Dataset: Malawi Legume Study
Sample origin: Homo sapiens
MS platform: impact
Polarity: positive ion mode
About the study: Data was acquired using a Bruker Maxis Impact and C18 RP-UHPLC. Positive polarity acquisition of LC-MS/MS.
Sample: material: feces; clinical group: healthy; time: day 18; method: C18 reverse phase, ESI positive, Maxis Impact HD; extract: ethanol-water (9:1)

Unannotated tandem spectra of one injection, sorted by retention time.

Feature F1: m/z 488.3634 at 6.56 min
101.121 ... 22
113.133 ... 14
153.033 ... 12
244.155 ... 18
313.263 ... 14
332.971 ... 14
369.290 ... 11
401.939 ... 13
429.362 ... 14
439.327 ... 12
447.860 ... 13
451.100 ... 12
452.521 ... 16
463.242 ... 22
467.729 ... 12
476.866 ... 16
485.358 ... 18
488.364 ... 100

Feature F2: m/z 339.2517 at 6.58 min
105.034 ... 9
113.096 ... 7
124.995 ... 7
182.867 ... 9
185.082 ... 7
205.122 ... 7
215.131 ... 5
237.220 ... 5
266.068 ... 5
280.265 ... 5
296.098 ... 6
302.283 ... 7
319.188 ... 5
337.106 ... 100
339.250 ... 52

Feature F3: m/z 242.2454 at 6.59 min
107.084 ... 57
114.957 ... 43
146.021 ... 51
151.008 ... 43
153.998 ... 62
209.081 ... 59
215.027 ... 49
224.151 ... 100

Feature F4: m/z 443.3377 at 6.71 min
84.960 ... 7
90.976 ... 10
133.090 ... 8
135.110 ... 5
170.995 ... 4
182.950 ... 7
184.956 ... 4
215.205 ... 5
242.117 ... 6
246.874 ... 5
336.173 ... 6
341.188 ... 5
369.064 ... 4
377.262 ... 11
385.035 ... 5
392.007 ... 5
409.198 ... 5
443.336 ... 100

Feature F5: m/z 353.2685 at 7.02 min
123.049 ... 9
125.129 ... 5
133.040 ... 10
145.105 ... 7
184.073 ... 9
202.120 ... 10
208.053 ... 7
230.050 ... 4
264.267 ... 4
268.070 ... 6
295.280 ... 6
310.310 ... 5
313.286 ... 4
331.306 ... 17
338.345 ... 10
349.016 ... 6
350.316 ... 6
353.268 ... 100

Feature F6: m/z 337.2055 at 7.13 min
82.947 ... 27
109.024 ... 31
145.015 ... 31
163.021 ... 32
171.029 ... 41
174.966 ... 36
175.005 ... 32
176.983 ... 28
178.012 ... 28
197.063 ... 32
205.021 ... 29
225.041 ... 54
253.005 ... 29
291.086 ... 29
297.085 ... 42
299.349 ... 31
335.166 ... 88
337.209 ... 100

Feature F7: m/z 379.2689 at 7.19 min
87.044 ... 66
133.969 ... 44
168.959 ... 78
197.022 ... 63
231.966 ... 46
246.136 ... 63
273.061 ... 51
289.134 ... 41
299.158 ... 61
299.248 ... 73
376.775 ... 100
377.269 ... 39
377.316 ... 46

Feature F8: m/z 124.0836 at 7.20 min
93.625 ... 5
124.087 ... 100

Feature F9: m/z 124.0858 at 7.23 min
83.057 ... 8
124.086 ... 100

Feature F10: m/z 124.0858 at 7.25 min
123.051 ... 8
123.090 ... 17
123.115 ... 4
123.963 ... 3
124.036 ... 14
124.087 ... 100

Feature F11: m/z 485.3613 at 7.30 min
95.087 ... 7
162.112 ... 6
221.223 ... 8
222.967 ... 7
297.120 ... 7
300.257 ... 7
313.272 ... 29
314.285 ... 6
340.878 ... 8
351.316 ... 10
355.861 ... 9
369.927 ... 8
378.968 ... 6
402.941 ... 7
437.367 ... 6
482.238 ... 6
483.240 ... 7
485.356 ... 100

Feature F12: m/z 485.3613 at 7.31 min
80.931 ... 7
81.034 ... 12
82.934 ... 8
115.074 ... 7
162.115 ... 10
176.991 ... 8
185.896 ... 8
206.895 ... 6
220.925 ... 8
224.954 ... 7
226.960 ... 10
239.243 ... 7
313.256 ... 9
313.281 ... 15
314.291 ... 10
356.766 ... 9
442.214 ... 7
485.361 ... 100

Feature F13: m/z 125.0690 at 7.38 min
83.059 ... 49
84.050 ... 68
84.079 ... 70
84.960 ... 73
125.070 ... 100

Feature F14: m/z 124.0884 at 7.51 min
107.059 ... 5
124.085 ... 100

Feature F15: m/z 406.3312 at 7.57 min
113.050 ... 19
184.881 ... 32
189.787 ... 41
200.114 ... 20
224.046 ... 19
264.266 ... 67
265.273 ... 27
266.122 ... 27
282.948 ... 24
321.208 ... 62
339.219 ... 25
357.230 ... 39
358.803 ... 30
360.252 ... 19
360.321 ... 100
362.234 ... 31
369.107 ... 20
400.076 ... 32

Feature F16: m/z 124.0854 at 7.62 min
83.063 ... 4
88.022 ... 6
116.970 ... 6
124.087 ... 100

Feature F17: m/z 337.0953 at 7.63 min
93.069 ... 41
109.095 ... 50
135.117 ... 39
145.019 ... 52
175.119 ... 87
184.065 ... 100
185.076 ... 50
202.899 ... 61
203.024 ... 72
221.083 ... 46
236.235 ... 46
249.102 ... 46
252.939 ... 50
264.271 ... 57
269.103 ... 59
278.245 ... 46
324.250 ... 80
329.993 ... 43

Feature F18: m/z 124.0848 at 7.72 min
116.972 ... 11
124.087 ... 100

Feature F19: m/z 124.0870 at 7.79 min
102.963 ... 4
124.087 ... 100

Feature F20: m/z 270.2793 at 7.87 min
97.073 ... 4
130.992 ... 4
169.040 ... 5
172.090 ... 5
230.145 ... 9
251.225 ... 5
270.282 ... 100

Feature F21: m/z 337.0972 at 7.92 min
170.162 ... 70
184.854 ... 64
201.153 ... 76
246.899 ... 61
272.876 ... 61
279.120 ... 52
306.349 ... 67
321.289 ... 100
335.179 ... 79

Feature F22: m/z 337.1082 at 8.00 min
80.946 ... 3
121.072 ... 3
125.098 ... 2
136.961 ... 3
139.112 ... 4
186.977 ... 4
190.902 ... 2
200.951 ... 3
217.104 ... 2
219.060 ... 3
223.133 ... 4
264.277 ... 3
265.267 ... 4
269.859 ... 3
332.979 ... 4
335.187 ... 3
335.313 ... 4
337.105 ... 100

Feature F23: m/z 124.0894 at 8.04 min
83.059 ... 4
84.052 ... 4
116.976 ... 4
124.086 ... 100

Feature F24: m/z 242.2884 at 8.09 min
85.101 ... 11
184.887 ... 17
214.027 ... 10
235.887 ... 6
237.890 ... 12
242.286 ... 100

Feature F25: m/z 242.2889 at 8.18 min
127.148 ... 4
162.062 ... 4
162.966 ... 6
184.888 ... 21
196.968 ... 5
242.286 ... 100

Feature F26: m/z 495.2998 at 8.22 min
96.923 ... 4
117.080 ... 4
122.026 ... 4
162.904 ... 10
184.075 ... 3
204.931 ... 3
237.147 ... 3
238.993 ... 4
240.901 ... 3
258.802 ... 3
284.816 ... 4
323.261 ... 3
392.393 ... 3
431.867 ... 3
438.754 ... 4
460.515 ... 5
493.409 ... 4
495.302 ... 100

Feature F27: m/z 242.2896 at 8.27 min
80.924 ... 70
85.102 ... 100
115.964 ... 59
145.121 ... 68
170.126 ... 73
172.113 ... 59
209.065 ... 39

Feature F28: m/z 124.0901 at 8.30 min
82.064 ... 1
83.058 ... 1
116.971 ... 2
124.086 ... 100

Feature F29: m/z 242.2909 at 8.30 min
162.906 ... 41
211.008 ... 66
221.912 ... 100
224.163 ... 73

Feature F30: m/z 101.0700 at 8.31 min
89.004 ... 6
101.071 ... 100

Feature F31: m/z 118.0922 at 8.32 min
94.943 ... 100

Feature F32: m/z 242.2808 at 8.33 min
130.965 ... 3
149.085 ... 6
155.186 ... 6
158.966 ... 5
175.957 ... 3
184.895 ... 5
195.042 ... 5
242.284 ... 100

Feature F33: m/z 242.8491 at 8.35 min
85.103 ... 83
113.063 ... 100
115.958 ... 81
184.897 ... 41
240.109 ... 44

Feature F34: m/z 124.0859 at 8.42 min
83.059 ... 2
124.086 ... 100

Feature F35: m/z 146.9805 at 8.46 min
104.046 ... 22
119.059 ... 7
121.959 ... 6
123.964 ... 100
140.971 ... 10
146.977 ... 6

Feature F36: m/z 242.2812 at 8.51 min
85.098 ... 11
95.084 ... 5
116.971 ... 6
125.049 ... 5
145.104 ... 4
184.888 ... 4
218.029 ... 4
229.897 ... 3
230.859 ... 4
242.284 ... 100

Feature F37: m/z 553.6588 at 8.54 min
153.192 ... 5
156.075 ... 5
174.051 ... 5
190.904 ... 4
216.926 ... 5
298.342 ... 7
299.354 ... 5
331.181 ... 5
342.780 ... 12
380.801 ... 4
386.747 ... 5
446.705 ... 6
550.631 ... 100
551.363 ... 13
551.632 ... 78
551.704 ... 14
551.977 ... 6
552.050 ... 5

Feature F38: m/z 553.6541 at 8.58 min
80.947 ... 8
117.089 ... 5
134.044 ... 5
184.895 ... 9
195.100 ... 5
203.126 ... 5
242.846 ... 7
283.276 ... 5
298.346 ... 13
327.829 ... 6
340.787 ... 6
341.970 ... 6
421.769 ... 5
550.628 ... 100
551.477 ... 5
551.514 ... 7
551.581 ... 15
551.631 ... 81

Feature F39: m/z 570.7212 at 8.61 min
117.069 ... 12
140.069 ... 10
175.981 ... 10
233.904 ... 10
282.277 ... 12
284.813 ... 11
286.861 ... 10
287.229 ... 8
300.294 ... 19
302.288 ... 15
344.795 ... 11
353.069 ... 11
478.821 ... 9
487.142 ... 12
528.970 ... 10
529.281 ... 9
568.569 ... 38
570.718 ... 100

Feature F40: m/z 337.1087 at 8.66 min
95.090 ... 100
115.077 ... 35
125.094 ... 52
178.080 ... 52
202.989 ... 57
242.054 ... 41
292.086 ... 57
303.299 ... 39
308.911 ... 43
319.304 ... 48

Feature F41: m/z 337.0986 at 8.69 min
97.101 ... 58
184.894 ... 42
204.894 ... 61
267.095 ... 61
275.147 ... 84
295.170 ... 55
322.295 ... 50
335.180 ... 100

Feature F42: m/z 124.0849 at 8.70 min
83.062 ... 1
84.036 ... 1
115.967 ... 3
116.969 ... 3
124.087 ... 100

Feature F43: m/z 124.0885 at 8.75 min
83.059 ... 4
83.087 ... 1
84.054 ... 1
107.043 ... 1
116.975 ... 3
124.086 ... 100

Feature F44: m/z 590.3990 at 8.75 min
118.093 ... 11
184.887 ... 19
186.892 ... 9
229.112 ... 11
303.959 ... 11
342.780 ... 9
352.814 ... 15
385.752 ... 9
393.024 ... 12
448.389 ... 9
471.257 ... 10
531.881 ... 10
583.462 ... 9
587.459 ... 17
587.549 ... 100
588.128 ... 13
588.560 ... 61
590.405 ... 84

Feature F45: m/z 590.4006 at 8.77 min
81.030 ... 5
117.093 ... 5
137.095 ... 4
168.068 ... 4
186.123 ... 5
226.948 ... 5
233.178 ... 4
258.885 ... 4
279.997 ... 5
310.321 ... 5
353.798 ... 6
406.995 ... 5
544.895 ... 4
587.490 ... 6
587.545 ... 63
588.393 ... 9
588.556 ... 44
590.401 ... 100

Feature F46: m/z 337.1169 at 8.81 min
115.131 ... 100
172.069 ... 51
196.807 ... 61
212.237 ... 49
231.109 ... 71
303.223 ... 49
309.894 ... 41
320.326 ... 54
335.293 ... 46

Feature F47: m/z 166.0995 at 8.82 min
83.060 ... 36
107.060 ... 26
109.071 ... 10
124.087 ... 98
125.094 ... 14
148.089 ... 8
149.073 ... 6
166.100 ... 100

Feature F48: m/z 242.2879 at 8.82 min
82.943 ... 4
85.100 ... 13
99.115 ... 5
114.957 ... 5
155.967 ... 4
193.873 ... 6
200.095 ... 5
201.976 ... 5
202.897 ... 5
215.082 ... 4
242.288 ... 100

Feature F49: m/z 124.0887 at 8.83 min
80.049 ... 1
83.059 ... 1
84.066 ... 1
116.962 ... 1
124.087 ... 100

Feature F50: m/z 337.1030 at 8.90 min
177.112 ... 4
253.097 ... 6
268.262 ... 4
269.189 ... 7
296.331 ... 6
310.895 ... 4
335.218 ... 6
337.102 ... 100

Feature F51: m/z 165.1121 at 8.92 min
83.060 ... 24
117.978 ... 9
120.083 ... 10
120.964 ... 10
124.086 ... 100
125.079 ... 11
128.962 ... 9
133.974 ... 16
137.085 ... 17
145.947 ... 9
147.094 ... 13
148.088 ... 12
150.102 ... 12
165.116 ... 69

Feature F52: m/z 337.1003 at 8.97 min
90.974 ... 3
169.031 ... 3
184.887 ... 3
185.882 ... 3
193.022 ... 5
208.944 ... 3
224.117 ... 3
268.268 ... 5
272.842 ... 4
280.142 ... 4
320.333 ... 4
333.273 ... 4
335.246 ... 3
337.104 ... 100

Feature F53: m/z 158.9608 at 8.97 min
90.977 ... 100
91.979 ... 14
117.057 ... 6
135.963 ... 5

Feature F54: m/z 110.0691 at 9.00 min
78.999 ... 15
88.004 ... 46
89.007 ... 18
97.009 ... 88
106.012 ... 100
110.071 ... 28

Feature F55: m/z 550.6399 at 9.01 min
80.948 ... 17
173.137 ... 18
177.048 ... 17
184.895 ... 19
191.906 ... 19
200.120 ... 19
216.920 ... 17
242.842 ... 17
262.248 ... 15
263.259 ... 21
292.308 ... 15
298.348 ... 100
317.109 ... 22
385.758 ... 19
465.237 ... 17
485.776 ... 15
501.325 ... 20
528.146 ... 17

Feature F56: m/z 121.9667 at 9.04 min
80.048 ... 8
82.065 ... 10
121.966 ... 100

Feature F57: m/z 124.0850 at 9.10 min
83.059 ... 3
84.049 ... 1
84.077 ... 1
115.965 ... 1
121.946 ... 1
124.087 ... 100

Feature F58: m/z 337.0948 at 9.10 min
117.955 ... 54
158.963 ... 77
252.039 ... 57
256.266 ... 69
268.994 ... 46
273.181 ... 51
279.116 ... 69
282.278 ... 51
298.884 ... 57
317.294 ... 57
321.309 ... 46
335.183 ... 54
335.264 ... 100

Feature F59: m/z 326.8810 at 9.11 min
86.060 ... 4
90.977 ... 100
91.027 ... 6
158.965 ... 75
159.965 ... 5
190.907 ... 8
194.870 ... 5
208.912 ... 5
215.885 ... 5
219.045 ... 5
234.903 ... 4
235.888 ... 6
241.975 ... 6
261.899 ... 9
279.909 ... 11
284.807 ... 4
302.834 ... 8
325.165 ... 4

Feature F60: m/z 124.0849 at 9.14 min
83.059 ... 2
116.970 ... 1
121.966 ... 1
124.087 ... 100

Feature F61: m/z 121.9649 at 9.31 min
108.000 ... 7
121.965 ... 100

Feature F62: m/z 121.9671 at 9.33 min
82.062 ... 5
121.966 ... 100

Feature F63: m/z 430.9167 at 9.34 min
80.948 ... 8
90.977 ... 34
158.966 ... 14
170.029 ... 7
173.093 ... 6
181.001 ... 6
184.889 ... 7
226.924 ... 6
226.952 ... 100
227.954 ... 7
260.858 ... 6
280.892 ... 9
282.939 ... 8
362.019 ... 11
379.387 ... 12
429.112 ... 7
429.280 ... 11
429.309 ... 10

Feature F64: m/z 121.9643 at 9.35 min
120.963 ... 6
121.967 ... 100
122.059 ... 3
122.073 ... 5
122.095 ... 3

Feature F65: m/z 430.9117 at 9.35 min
90.975 ... 40
91.977 ... 6
141.126 ... 8
158.960 ... 16
165.088 ... 7
170.151 ... 6
226.953 ... 100
250.880 ... 7
295.077 ... 7
318.875 ... 12
322.261 ... 6
327.224 ... 6
336.943 ... 7
362.938 ... 7
428.297 ... 11
428.381 ... 6
429.273 ... 12
429.320 ... 12

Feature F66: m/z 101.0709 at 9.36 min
100.074 ... 20
100.109 ... 13
101.049 ... 10
101.070 ... 100

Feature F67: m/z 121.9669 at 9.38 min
103.091 ... 8
121.965 ... 100

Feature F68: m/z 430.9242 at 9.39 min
90.976 ... 30
98.919 ... 7
104.009 ... 8
158.963 ... 16
165.090 ... 16
184.889 ... 15
226.954 ... 100
250.892 ... 8
252.854 ... 6
252.881 ... 6
307.027 ... 6
330.156 ... 6
362.915 ... 7
370.877 ... 6
383.841 ... 7
428.356 ... 6
429.280 ... 12
429.310 ... 9

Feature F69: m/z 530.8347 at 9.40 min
90.977 ... 27
148.003 ... 5
158.962 ... 12
159.971 ... 6
190.901 ... 18
191.066 ... 5
191.907 ... 4
192.944 ... 4
196.980 ... 5
198.083 ... 5
216.022 ... 5
226.951 ... 100
227.953 ... 4
249.078 ... 5
273.116 ... 4
284.814 ... 8
361.008 ... 6
394.896 ... 7

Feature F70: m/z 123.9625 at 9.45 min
83.059 ... 100
107.058 ... 27
115.964 ... 27
123.962 ... 90

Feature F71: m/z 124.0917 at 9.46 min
82.065 ... 100
83.062 ... 98
84.043 ... 57
107.058 ... 52

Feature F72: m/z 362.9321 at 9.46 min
90.976 ... 96
115.964 ... 10
125.033 ... 6
158.965 ... 49
208.889 ... 5
226.954 ... 100
227.959 ... 10
231.171 ... 7
247.136 ... 5
256.921 ... 8
289.164 ... 8
296.902 ... 7
297.068 ... 5
301.164 ... 7
307.082 ... 5
361.117 ... 10
361.166 ... 11
361.308 ... 8

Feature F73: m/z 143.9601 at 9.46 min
121.965 ... 100
131.963 ... 11

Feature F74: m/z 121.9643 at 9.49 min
121.964 ... 100
122.079 ... 12
122.097 ... 9
